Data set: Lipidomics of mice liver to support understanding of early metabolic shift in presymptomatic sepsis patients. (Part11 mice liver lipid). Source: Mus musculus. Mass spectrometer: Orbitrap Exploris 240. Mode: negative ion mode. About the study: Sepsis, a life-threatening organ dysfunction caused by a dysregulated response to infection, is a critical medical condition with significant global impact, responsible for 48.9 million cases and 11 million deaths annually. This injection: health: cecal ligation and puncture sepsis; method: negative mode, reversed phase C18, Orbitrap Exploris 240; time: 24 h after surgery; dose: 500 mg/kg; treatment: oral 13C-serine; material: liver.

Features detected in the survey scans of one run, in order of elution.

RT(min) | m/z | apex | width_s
5.27 | 872.082 | 2.4e5 | 5
5.27 | 227.494 | 1.8e5 | 7
5.27 | 927.093 | 1.8e5 | 5
5.28 | 811.128 | 1.0e6 | 5
5.28 | 835.032 | 8.4e5 | 5
5.28 | 833.035 | 8.1e5 | 5
5.28 | 834.037 | 7.0e5 | 4
5.28 | 744.175 | 6.8e5 | 6
5.28 | 203.074 | 4.0e5 | 5
5.28 | 201.071 | 3.8e5 | 5
5.28 | 841.031 | 2.9e5 | 5
5.28 | 873.081 | 2.3e5 | 2
5.28 | 858.184 | 2.1e5 | 5
5.28 | 671.392 | 1.4e5 | 4
5.29 | 802.121 | 1.1e6 | 6
5.29 | 815.141 | 7.1e5 | 6
5.29 | 653.087 | 4.4e5 | 6
5.29 | 588.466 | 2.0e5 | 4
5.29 | 321.904 | 1.5e5 | 47
5.29 | 424.911 | 1.4e5 | 7
5.30 | 828.153 | 2.4e5 | 7
5.30 | 632.492 | 2.3e5 | 6
5.30 | 928.014 | 2.2e5 | 7
5.30 | 502.859 | 2.1e5 | 53
5.30 | 773.523 | 2.1e5 | 5
5.30 | 844.026 | 1.9e5 | 7
5.30 | 226.966 | 1.7e5 | 6
5.31 | 876.038 | 6.5e5 | 4
5.31 | 902.114 | 5.4e5 | 3
5.31 | 901.038 | 5.3e5 | 5
5.31 | 894.083 | 4.2e5 | 3
5.31 | 891.008 | 3.7e5 | 3
5.31 | 249.978 | 3.5e5 | 3
5.31 | 866.008 | 2.7e5 | 5
5.31 | 818.067 | 1.5e5 | 6
5.31 | 339.199 | 1.4e5 | 47
5.33 | 771.517 | 1.1e6 | 7
5.33 | 828.479 | 1.5e5 | 5
5.34 | 848.544 | 1.1e6 | 10
5.34 | 809.507 | 4.6e5 | 6
